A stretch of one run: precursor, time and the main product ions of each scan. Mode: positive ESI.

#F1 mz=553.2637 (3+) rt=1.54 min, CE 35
425.9222	19
457.0809	20
538.4114	19
541.9155	37
575.5068	31
632.0521	48
676.5970	34
690.5198	100
701.4590	19
747.0571	16

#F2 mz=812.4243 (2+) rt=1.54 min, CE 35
666.5181	10
680.2299	13
681.2615	56
723.6656	13
736.7855	27
737.7262	100
738.4977	13
789.3101	24
1166.4922	13
1167.5081	11

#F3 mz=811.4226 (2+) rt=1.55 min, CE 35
666.1919	13
680.2017	40
680.9378	19
722.9329	16
736.3260	13
737.0081	100
788.4722	18
793.6484	11
1164.7341	8
1165.5477	15

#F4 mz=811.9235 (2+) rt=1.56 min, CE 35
666.9205	10
680.2363	20
680.8529	28
681.4735	7
723.2773	9
737.1693	100
738.0120	14
788.9539	21
1165.5135	9
1166.5210	11

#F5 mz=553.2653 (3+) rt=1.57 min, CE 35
451.3517	28
532.1723	27
541.8013	63
575.2598	35
621.9265	34
631.9708	68
676.5358	46
690.2502	100
690.9881	83
701.4048	29

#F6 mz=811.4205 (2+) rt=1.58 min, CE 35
666.3520	15
680.5463	53
723.0082	13
736.4237	19
737.0495	100
788.3211	19
788.9964	11
793.6401	9
1164.6633	11
1165.5278	15

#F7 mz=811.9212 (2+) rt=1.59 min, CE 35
667.0202	15
680.5419	68
681.4280	11
723.5126	12
736.9269	63
737.5544	100
788.7877	22
794.1170	14
1165.5959	18
1166.5433	17

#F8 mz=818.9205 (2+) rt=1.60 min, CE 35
666.0403	15
680.1317	57
736.5132	77
777.7446	33
778.5165	32
786.6138	100
787.5747	16
1065.4968	20
1164.4978	40
1165.5605	23

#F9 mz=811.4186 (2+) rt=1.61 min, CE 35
666.1821	10
680.2553	38
680.9866	18
722.9565	14
736.9341	100
788.5224	22
793.6215	8
1066.5465	8
1165.5104	15
1222.5046	7

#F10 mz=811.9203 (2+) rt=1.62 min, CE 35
667.0181	14
680.6396	65
681.3736	12
723.5668	14
736.8369	59
737.5294	100
788.9952	25
1165.5712	13
1166.5159	20
1223.5847	11

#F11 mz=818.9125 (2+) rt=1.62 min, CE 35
666.0959	29
680.1133	100
736.5904	93
778.0865	76
786.3767	82
787.0688	98
801.0277	23
1065.4292	25
1164.5203	73
1165.4751	35

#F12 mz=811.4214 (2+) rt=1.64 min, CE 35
666.2740	11
679.9836	23
680.6223	49
722.7469	15
736.7480	100
737.5734	31
788.5018	27
793.6042	10
1164.4858	11
1165.5605	17

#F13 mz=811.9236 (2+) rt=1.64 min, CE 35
666.6660	16
679.9183	11
680.8350	55
723.4504	16
736.7634	31
737.4916	100
788.8147	21
794.2402	13
1165.4961	12
1166.4595	16

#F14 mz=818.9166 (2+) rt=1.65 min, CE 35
666.0234	17
680.0569	57
736.5911	54
744.4832	15
777.9744	44
786.5623	100
787.5173	18
1065.4670	15
1164.4812	36
1165.5529	20

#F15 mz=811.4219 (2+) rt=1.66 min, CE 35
666.2258	17
680.2523	58
680.9402	9
723.0206	17
736.7789	100
737.4496	35
788.4936	25
793.5591	11
1165.4884	21
1222.4636	8

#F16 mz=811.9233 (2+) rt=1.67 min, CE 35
666.7397	15
680.6793	53
681.4623	10
723.5547	11
736.7162	35
737.4902	100
788.8630	26
794.0751	9
1165.5791	11
1166.5239	15

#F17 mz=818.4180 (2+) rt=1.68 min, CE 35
666.0370	19
679.9907	52
736.3207	48
736.9759	26
778.1784	46
786.6259	100
1065.4500	19
1164.5112	46
1165.5173	16
1221.4976	17

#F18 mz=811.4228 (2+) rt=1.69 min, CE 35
666.2416	12
680.3487	54
722.9155	12
736.9437	100
788.4689	17
793.6276	6
1066.4540	7
1164.5410	7
1165.5010	15
1222.5699	6

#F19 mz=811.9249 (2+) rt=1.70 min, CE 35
666.7651	14
680.1512	26
680.9957	57
723.3195	25
736.8936	70
737.5716	100
788.9764	33
794.2698	12
1165.5088	13
1166.4858	22

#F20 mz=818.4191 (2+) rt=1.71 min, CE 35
679.7493	35
680.3943	25
736.2502	39
736.8516	23
777.7524	38
786.5882	100
801.4485	16
1065.3417	20
1164.5121	43
1165.5581	20

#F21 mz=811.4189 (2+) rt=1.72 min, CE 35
666.2426	14
680.2243	49
681.0181	15
722.7689	12
736.8071	100
737.4728	32
788.4767	26
794.0103	10
1164.5342	10
1165.5157	20

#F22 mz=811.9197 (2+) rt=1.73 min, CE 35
666.8874	14
680.2643	26
680.9874	57
723.4918	19
736.9003	72
737.5241	100
788.8630	21
794.1447	18
1165.5542	15
1166.5000	20

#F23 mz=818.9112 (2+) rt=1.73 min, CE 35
665.9788	23
679.8823	57
680.5182	38
736.5713	100
778.0327	90
786.3350	83
787.0150	99
800.9814	38
1164.4781	51
1165.4924	29

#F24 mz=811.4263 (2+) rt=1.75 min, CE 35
666.4672	16
680.2830	58
681.0029	16
723.0539	11
736.7644	100
737.5124	31
788.5128	27
794.0789	13
1066.4360	11
1165.4344	22

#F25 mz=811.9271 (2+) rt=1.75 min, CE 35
666.7238	16
680.6018	47
723.1548	17
736.7684	41
737.3943	100
738.1365	29
788.9944	37
794.0652	16
1165.7322	15
1166.5602	17

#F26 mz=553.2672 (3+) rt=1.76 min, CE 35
538.4141	31
541.7142	53
575.5839	61
621.9725	36
631.9767	100
676.5354	39
690.2652	85
690.9489	60
701.5451	39
733.0443	37

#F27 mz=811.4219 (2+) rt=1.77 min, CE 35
666.2764	14
680.2587	49
681.0233	16
722.8006	10
736.7881	100
737.4827	30
788.3292	17
1164.6697	11
1165.5494	16
1222.5217	10

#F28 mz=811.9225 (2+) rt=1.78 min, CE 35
666.9243	11
680.2036	24
680.9672	48
723.4536	13
728.4575	7
736.7444	38
737.4540	100
789.0388	27
1165.5547	11
1166.5210	13

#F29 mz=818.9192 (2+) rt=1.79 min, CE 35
666.0385	30
680.0443	73
736.3718	82
737.0894	52
778.1472	58
786.3859	86
787.0679	100
801.5771	27
1164.5321	65
1165.5393	29

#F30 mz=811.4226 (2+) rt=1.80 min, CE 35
666.2677	15
680.2513	53
680.9771	16
722.7449	12
736.7623	100
737.4944	44
788.5297	25
793.5054	10
1164.5227	11
1165.5596	21

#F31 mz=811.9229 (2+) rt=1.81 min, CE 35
666.7711	11
680.1486	22
680.9527	46
723.2840	14
736.7822	43
737.5107	100
788.8912	25
794.1192	14
1165.4814	10
1166.4878	15

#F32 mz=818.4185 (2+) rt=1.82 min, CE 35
665.8028	15
680.0106	56
722.5021	15
736.5212	85
777.9915	58
786.5432	100
1065.4075	16
1164.4935	46
1165.4941	20
1221.4814	15

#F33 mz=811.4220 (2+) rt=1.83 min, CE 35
666.5610	11
680.2531	45
680.9634	16
722.9843	13
736.9429	100
788.6240	18
793.6064	10
1164.4889	7
1165.5121	18
1222.5715	9

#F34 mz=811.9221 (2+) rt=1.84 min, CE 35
666.5764	17
680.5566	65
681.4150	14
723.5479	11
736.6282	32
737.4608	100
789.0214	27
794.1446	11
1165.5787	11
1166.4952	16

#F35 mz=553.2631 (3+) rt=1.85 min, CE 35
532.3462	40
533.6348	39
542.0558	39
575.5003	63
622.4756	41
632.0505	98
676.5610	48
690.2914	91
690.9749	100
733.0335	64

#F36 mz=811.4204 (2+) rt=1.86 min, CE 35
666.3729	13
680.3977	50
722.7812	8
736.8996	100
737.9057	8
788.5240	20
793.6945	8
1066.4395	7
1164.4855	8
1165.5032	16

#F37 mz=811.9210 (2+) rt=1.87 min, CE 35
666.8795	12
680.1718	22
680.8467	39
723.4124	10
736.6419	32
737.4459	100
789.0052	24
794.3584	9
1165.4598	14
1166.4438	14

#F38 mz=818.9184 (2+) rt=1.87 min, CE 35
679.9387	41
680.6341	22
736.2469	58
736.9983	41
777.8514	42
786.6203	100
787.4364	25
801.1427	18
1164.4769	48
1165.4750	20

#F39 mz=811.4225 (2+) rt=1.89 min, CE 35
666.2341	11
679.9758	19
680.6379	46
723.2238	12
736.7441	100
737.4551	28
788.5132	25
1164.5009	11
1165.5457	16
1222.5375	9

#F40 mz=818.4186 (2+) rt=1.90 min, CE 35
680.0545	64
736.2294	44
737.0392	41
777.7728	33
778.5732	26
786.5903	100
801.5389	18
1065.4452	17
1164.5171	39
1165.4778	27

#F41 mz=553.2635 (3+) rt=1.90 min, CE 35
425.9072	33
541.9037	65
575.5250	57
631.9737	90
676.6426	56
682.0362	26
690.3555	100
691.0408	82
701.5661	40
733.1021	42

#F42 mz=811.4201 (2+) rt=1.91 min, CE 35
666.5236	12
680.1856	48
680.9315	19
722.9543	16
736.7813	100
737.4731	36
788.3455	18
789.0382	10
793.6155	14
1165.5168	22

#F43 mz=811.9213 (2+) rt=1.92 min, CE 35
666.2404	12
666.9583	14
680.3447	41
681.0291	40
723.5280	16
736.8130	53
737.4747	100
788.9706	32
1165.5394	14
1166.5179	21

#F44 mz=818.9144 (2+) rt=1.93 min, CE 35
680.0164	53
736.5674	63
778.1304	43
778.8072	17
786.5988	100
787.5749	17
801.1008	19
1065.4058	16
1164.6031	33
1165.5320	23

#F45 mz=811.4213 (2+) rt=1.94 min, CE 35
666.5101	17
680.2168	55
680.9574	17
722.7390	11
736.7918	100
737.4731	45
788.4968	26
1066.3992	8
1164.5452	8
1165.5205	19

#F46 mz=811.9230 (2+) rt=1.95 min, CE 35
666.9835	11
680.5805	49
681.4756	11
723.4883	10
737.1671	100
737.9670	15
788.9547	22
794.1092	9
1165.4562	10
1166.4943	14

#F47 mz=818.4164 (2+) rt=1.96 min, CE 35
679.7862	29
680.4026	25
736.2612	47
736.9490	40
744.5115	20
777.8082	40
778.5682	26
786.6659	100
1164.5057	37
1165.5676	22

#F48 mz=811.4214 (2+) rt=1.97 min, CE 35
666.2124	14
680.2692	42
680.9415	13
722.8098	11
736.3049	11
736.9979	100
788.4629	23
793.5544	8
1164.4919	7
1165.5298	20

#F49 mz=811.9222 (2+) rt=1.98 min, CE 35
666.6915	13
680.1206	21
680.9175	42
723.4794	10
736.6887	30
737.4822	100
788.9528	20
794.1267	13
1165.5803	11
1166.5510	12

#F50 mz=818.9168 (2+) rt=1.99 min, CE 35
679.7745	30
680.4662	29
736.5527	72
778.0204	53
786.6114	100
787.4142	16
801.1428	19
1065.4817	15
1164.4744	38
1165.4917	21

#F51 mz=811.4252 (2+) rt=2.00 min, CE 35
666.3592	18
680.2375	53
680.9927	16
722.9742	17
728.0555	8
736.7749	100
737.4671	31
788.5452	21
1164.5437	8
1165.5018	18

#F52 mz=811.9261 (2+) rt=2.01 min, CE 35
666.9340	12
680.3582	33
681.0508	32
723.5182	13
736.6623	31
737.4312	100
788.8868	23
794.1661	12
1165.4878	13
1166.5327	15

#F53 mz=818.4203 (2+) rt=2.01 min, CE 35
679.9438	64
736.5351	88
777.8530	31
778.4684	15
786.6093	100
800.9783	24
1065.4357	25
1164.4686	53
1165.5720	21
1221.5526	22

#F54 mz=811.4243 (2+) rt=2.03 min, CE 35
666.4654	10
680.3797	57
722.9161	18
736.3385	12
736.9925	100
788.5526	20
793.9427	8
1164.5242	8
1165.5302	19
1222.4529	10

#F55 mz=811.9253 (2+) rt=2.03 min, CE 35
666.6613	16
680.2820	39
681.0167	51
723.5710	18
736.6733	34
737.3392	100
738.0103	27
788.8455	24
794.1590	15
1166.5338	18

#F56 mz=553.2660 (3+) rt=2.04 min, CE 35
529.4984	30
538.3931	30
541.9255	46
575.9150	27
622.0132	39
631.9228	86
676.5016	45
690.2877	100
690.9777	71
733.5668	30

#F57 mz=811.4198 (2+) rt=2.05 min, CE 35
666.2393	14
680.3274	63
722.9850	18
736.7571	100
737.4449	33
788.4699	24
1066.4600	7
1164.4872	9
1165.4750	18
1222.5200	8

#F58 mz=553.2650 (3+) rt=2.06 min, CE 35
451.4727	16
481.1450	17
533.3270	17
538.4326	19
541.8517	35
575.4130	34
631.9863	57
676.5069	28
690.5166	100
701.5592	21

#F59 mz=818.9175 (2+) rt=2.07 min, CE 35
679.8046	34
680.4620	25
736.5430	70
777.7501	27
778.3705	23
786.6406	100
801.0256	16
1065.3707	15
1164.4883	33
1165.5109	20

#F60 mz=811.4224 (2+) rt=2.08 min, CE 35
666.2159	11
680.2360	48
680.9542	12
722.7780	11
736.7718	100
737.4675	34
788.2947	15
789.0327	9
793.7128	10
1165.5493	17

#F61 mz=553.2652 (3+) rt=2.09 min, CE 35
533.5993	23
542.0075	32
575.2352	23
621.9711	23
631.7518	31
632.5497	29
676.5472	34
681.6616	24
690.5041	100
733.0213	28

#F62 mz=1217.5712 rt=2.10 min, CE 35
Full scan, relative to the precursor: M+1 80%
607.6193	86
609.5685	23
781.2584	30
941.2416	100
995.7303	58
1176.3505	19

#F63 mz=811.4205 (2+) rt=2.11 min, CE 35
666.4937	8
679.9222	11
680.5457	33
722.8100	12
736.9307	100
788.3721	15
1066.4464	5
1164.4635	6
1165.5372	15
1222.4841	7

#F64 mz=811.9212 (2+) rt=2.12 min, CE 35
666.6338	15
680.1453	26
680.9692	46
723.4672	13
736.6697	34
737.4510	100
788.9893	22
794.0896	8
1165.4417	10
1166.4744	15

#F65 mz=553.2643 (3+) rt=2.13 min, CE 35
532.2383	37
538.4188	32
541.8347	60
621.8478	34
631.9904	98
676.5343	61
681.6386	33
690.2400	100
690.9696	90
701.5467	41

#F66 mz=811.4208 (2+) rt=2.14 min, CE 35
666.2945	17
680.2471	53
681.0220	18
722.9783	18
728.0676	11
736.7224	100
737.4249	54
788.4634	23
1164.5662	13
1165.5190	23

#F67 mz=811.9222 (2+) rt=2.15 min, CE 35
666.6983	14
680.1572	30
680.9565	62
723.4902	13
736.8687	76
737.5495	100
788.8605	26
794.1824	14
1165.5125	12
1166.4658	18

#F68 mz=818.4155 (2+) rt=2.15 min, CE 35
666.0114	19
680.0588	53
736.5580	66
778.1173	58
786.6335	100
787.4839	15
801.0647	22
1065.4884	16
1164.5707	37
1165.5510	19

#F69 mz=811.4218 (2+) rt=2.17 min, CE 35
666.4987	15
680.2469	52
681.0155	21
722.9896	12
736.7645	100
737.5225	39
788.3150	17
793.6890	13
1066.4978	12
1165.4680	21

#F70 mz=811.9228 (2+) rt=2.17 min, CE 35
666.5334	13
679.9973	16
680.7158	42
681.4117	15
723.2082	19
736.7557	47
737.5347	100
788.7867	25
794.1783	19
1166.4520	17

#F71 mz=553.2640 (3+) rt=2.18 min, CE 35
426.0944	24
457.0281	25
531.9936	21
533.0290	22
541.8318	42
575.3895	34
632.0122	70
676.5099	38
690.6323	100
701.5312	24

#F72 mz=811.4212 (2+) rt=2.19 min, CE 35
666.5209	8
679.7698	6
680.4965	39
722.9479	12
736.9609	100
788.3389	12
788.9440	7
793.6622	8
1164.5767	7
1165.5505	14

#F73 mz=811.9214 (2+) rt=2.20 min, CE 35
667.0051	12
680.1416	25
680.8569	38
681.4579	12
723.4906	16
736.8071	52
737.5018	100
789.0118	30
1165.5447	13
1166.5286	16

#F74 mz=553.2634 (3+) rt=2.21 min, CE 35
532.2363	19
533.5703	20
541.9420	31
575.4949	34
631.7795	28
632.4293	21
676.2573	19
690.5318	100
701.5099	24
733.0323	22

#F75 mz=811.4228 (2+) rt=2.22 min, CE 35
666.2828	16
680.4305	67
722.6876	9
736.7791	100
737.5023	37
788.4075	22
793.6721	10
1164.4460	9
1165.4879	22
1166.5596	10

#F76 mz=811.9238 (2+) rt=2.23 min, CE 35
666.7012	11
680.2252	24
680.9578	40
723.4153	11
736.6505	32
737.4631	100
788.8439	20
794.1297	10
1165.4949	12
1166.5300	17

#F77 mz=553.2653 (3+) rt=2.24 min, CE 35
533.5179	23
538.5329	22
541.9001	35
575.4406	36
621.9639	23
632.0181	54
676.2755	21
690.5010	100
691.3991	24
733.1129	31

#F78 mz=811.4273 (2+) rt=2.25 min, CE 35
666.2062	9
680.2252	37
681.0095	10
723.0220	13
736.9307	100
788.3698	12
793.6155	8
1164.5875	6
1165.5200	13
1222.5718	8

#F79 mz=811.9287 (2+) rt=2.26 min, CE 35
666.6756	13
680.1703	18
680.9468	36
723.5592	13
737.1855	100
737.9299	19
788.9572	20
794.1329	12
1165.5063	8
1166.4875	12

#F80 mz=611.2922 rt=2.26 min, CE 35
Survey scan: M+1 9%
195.0892	12
397.1810	33
398.2215	64
399.2126	87
437.2474	11
438.2637	12
448.2719	20
449.2504	59
450.2568	100
579.2819	39

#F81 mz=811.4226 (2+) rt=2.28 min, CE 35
666.6702	11
679.7925	13
680.4387	49
722.9802	18
736.7889	100
737.4918	35
788.6091	25
794.0379	9
1066.5034	10
1165.4623	19

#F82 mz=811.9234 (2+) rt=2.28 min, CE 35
666.8078	8
680.2812	31
681.0066	41
723.5791	14
736.8163	44
737.5090	100
788.9103	21
794.1721	14
1165.5736	14
1166.5164	17

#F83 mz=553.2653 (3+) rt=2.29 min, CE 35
457.0786	19
541.4610	21
542.1238	34
575.5078	33
631.7907	42
632.3948	21
676.4564	36
690.5322	100
701.5448	30
733.0578	21

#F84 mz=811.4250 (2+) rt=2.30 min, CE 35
666.3611	11
680.2020	49
680.9399	20
722.7449	15
736.7664	100
737.5012	33
788.4959	23
1164.5955	10
1165.4849	23
1222.5640	8

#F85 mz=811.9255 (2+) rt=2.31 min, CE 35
666.7006	16
680.1252	25
680.9477	57
723.5469	15
736.7889	59
737.4888	100
789.0197	34
794.4376	11
1165.5177	14
1166.5728	20

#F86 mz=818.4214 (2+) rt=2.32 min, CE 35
666.0896	24
680.0204	64
736.3309	64
736.9681	35
778.1935	53
786.3245	100
786.9357	51
1164.4618	56
1165.5933	24
1221.5178	19

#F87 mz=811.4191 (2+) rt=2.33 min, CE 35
666.5089	15
680.4653	72
722.7828	11
736.7944	100
737.5028	37
788.4691	23
793.5693	9
1164.5697	11
1165.5347	21
1222.6576	9

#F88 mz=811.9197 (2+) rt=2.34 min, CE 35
667.0285	15
680.1965	27
680.9071	46
723.4491	16
736.7067	32
737.3647	100
738.1085	25
788.8151	20
794.0832	19
1166.4846	18

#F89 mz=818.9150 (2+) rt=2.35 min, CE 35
666.1239	22
679.9947	66
736.6287	100
777.6876	39
778.5573	37
786.4091	90
787.0222	87
1065.3341	27
1164.5367	52
1165.4319	25

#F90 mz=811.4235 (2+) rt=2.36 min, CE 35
666.1496	10
680.2408	40
680.9498	12
723.0427	14
736.9206	100
788.3436	12
793.6536	10
1164.4368	7
1165.4849	14
1222.5804	7

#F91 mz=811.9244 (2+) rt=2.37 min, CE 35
666.7111	15
680.3268	41
681.0665	41
723.5496	14
736.9067	70
737.5654	100
788.9741	33
794.4644	12
1165.5001	13
1166.5024	18

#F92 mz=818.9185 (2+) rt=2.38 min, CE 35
666.0213	29
680.0134	70
736.3076	67
736.9617	56
744.5598	23
778.1035	83
786.4107	94
787.0263	100
1164.5327	53
1165.5570	33

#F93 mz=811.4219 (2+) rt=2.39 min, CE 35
666.1264	11
680.2368	45
681.0016	15
723.1725	12
736.7868	100
737.4802	30
788.3146	16
793.7247	10
1164.4825	9
1165.5696	20

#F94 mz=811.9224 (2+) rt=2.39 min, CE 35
666.7898	11
680.5595	42
723.1944	17
736.6794	22
737.4582	100
788.9780	15
794.1258	10
1165.5277	10
1166.4641	13
1223.5964	9

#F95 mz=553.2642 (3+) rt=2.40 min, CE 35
533.5864	24
541.8321	34
621.9618	22
631.7755	30
632.4785	26
676.6400	25
681.9399	23
690.5491	100
701.5514	24
733.0809	23

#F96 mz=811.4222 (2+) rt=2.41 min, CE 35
666.5344	16
680.3883	61
722.8009	13
736.7805	100
737.5552	42
788.3364	21
802.2180	8
1165.5183	17
1166.5835	9
1222.5658	9

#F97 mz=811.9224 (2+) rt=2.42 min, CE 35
666.8041	11
680.6587	57
681.4116	12
723.4951	12
736.6697	31
737.4439	100
788.8917	22
794.0630	14
1165.5306	11
1166.4795	14

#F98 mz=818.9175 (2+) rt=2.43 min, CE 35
666.0374	22
680.0062	53
736.5576	91
778.0790	47
786.5742	100
787.4423	21
800.9719	19
1065.4135	26
1164.4955	41
1165.5649	20

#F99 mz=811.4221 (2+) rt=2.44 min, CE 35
666.3713	13
680.2340	45
680.9896	10
722.9802	16
736.7105	100
737.4250	43
788.2795	19
793.6796	8
1165.4766	22
1222.4724	9

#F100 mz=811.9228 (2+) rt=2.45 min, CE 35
666.6027	14
680.1638	16
680.9478	42
723.2415	9
737.2108	100
738.0573	18
789.2037	22
793.9987	7
1165.7029	8
1166.5356	10

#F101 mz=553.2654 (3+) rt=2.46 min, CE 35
457.1479	31
538.3873	31
541.7142	45
575.4890	55
632.0466	89
676.5879	57
690.2946	100
690.9635	66
701.5094	43
732.8085	35

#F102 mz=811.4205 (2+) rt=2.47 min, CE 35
666.6663	14
680.2751	54
680.9742	14
723.0058	19
736.7714	100
737.4676	30
788.5038	24
794.0742	10
1165.4636	19
1222.5834	11

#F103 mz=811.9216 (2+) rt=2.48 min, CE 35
666.8039	12
680.2272	30
680.9482	62
723.3914	19
736.8545	76
737.5629	100
788.9506	36
794.2123	16
1165.5090	15
1166.4854	22

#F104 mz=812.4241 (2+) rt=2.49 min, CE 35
667.1661	9
680.2139	20
681.1693	41
724.0033	10
736.8162	23
737.8204	100
789.3210	18
794.7544	15
1166.5005	10
1167.5677	8

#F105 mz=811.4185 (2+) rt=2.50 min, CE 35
666.2066	9
680.4108	50
722.9452	15
736.9573	100
788.5078	19
793.6142	9
1066.4995	6
1164.6848	9
1165.5273	14
1222.4934	10

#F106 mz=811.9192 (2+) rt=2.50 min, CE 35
666.7776	12
680.1411	17
680.9318	45
723.5014	15
736.6706	35
737.4673	100
788.9602	19
794.1290	9
1165.5870	12
1166.5273	16

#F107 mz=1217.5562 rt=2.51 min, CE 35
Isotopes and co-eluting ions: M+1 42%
537.3569	61
606.9602	100
781.3759	13
782.4080	47
812.3547	37
839.4786	14
947.3817	84
1004.6476	69
1052.4988	31
1125.8611	17

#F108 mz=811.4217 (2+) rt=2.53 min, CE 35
666.2289	14
680.2220	48
680.9432	27
722.7567	18
736.7247	100
737.4274	44
788.3111	20
789.1143	13
1164.5564	11
1165.4791	23

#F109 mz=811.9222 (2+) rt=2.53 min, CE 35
666.7862	12
680.2023	20
680.9877	43
723.7044	10
737.1901	100
737.9837	18
788.9769	26
794.0897	14
1165.5027	8
1166.5156	14

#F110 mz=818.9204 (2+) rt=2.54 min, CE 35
679.8256	42
680.4671	24
736.5683	67
777.8587	45
778.5677	24
786.6005	100
801.5149	18
1065.3752	16
1164.5308	40
1165.5125	24

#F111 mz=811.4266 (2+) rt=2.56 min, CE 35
666.1957	14
680.3858	60
722.8697	18
736.8292	100
737.4722	34
788.3979	19
789.1489	10
793.9537	12
1066.4644	7
1165.4974	16

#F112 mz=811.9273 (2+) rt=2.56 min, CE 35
666.9719	13
680.1802	22
680.9435	45
723.4854	11
736.6533	32
737.4440	100
788.9695	24
794.1654	12
1165.5547	11
1166.4971	13

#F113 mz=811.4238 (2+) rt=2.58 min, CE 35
666.2227	9
680.1909	37
680.9490	16
722.7449	10
736.8959	100
788.3215	13
788.9760	8
793.7538	8
1066.4116	6
1165.5105	16

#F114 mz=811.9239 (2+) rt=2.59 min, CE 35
667.1185	14
680.6035	55
723.3500	19
736.2846	10
737.1925	100
738.0051	22
788.9936	25
794.2148	12
1165.4977	11
1166.5352	13

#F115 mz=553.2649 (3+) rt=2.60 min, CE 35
451.4359	29
457.2014	31
533.6292	33
541.8759	63
575.4367	60
631.8035	48
632.5840	29
690.3046	100
691.0557	50
701.5640	37

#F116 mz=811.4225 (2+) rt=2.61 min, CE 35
666.4603	16
680.2556	52
680.9603	15
722.9609	12
736.7686	100
737.5550	37
788.5054	26
1164.5043	9
1165.5400	21
1222.5073	10

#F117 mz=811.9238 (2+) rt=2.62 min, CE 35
666.9788	17
680.0710	24
680.9328	52
723.2891	16
736.6631	42
737.3115	100
737.9688	25
789.0025	39
794.1205	18
1166.4592	21

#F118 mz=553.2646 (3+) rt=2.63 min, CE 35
426.0120	22
533.5538	21
541.8551	41
575.4545	28
621.9768	26
631.9648	62
676.5649	37
690.5295	100
701.6082	25
732.8526	21

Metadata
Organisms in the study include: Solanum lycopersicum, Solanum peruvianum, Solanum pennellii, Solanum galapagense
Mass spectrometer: LTQ-FT (Thermo Fisher Scientific)
Sample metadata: tissue: fruit; cultivar: LA0372; organism: Solanum peruvianum
Title: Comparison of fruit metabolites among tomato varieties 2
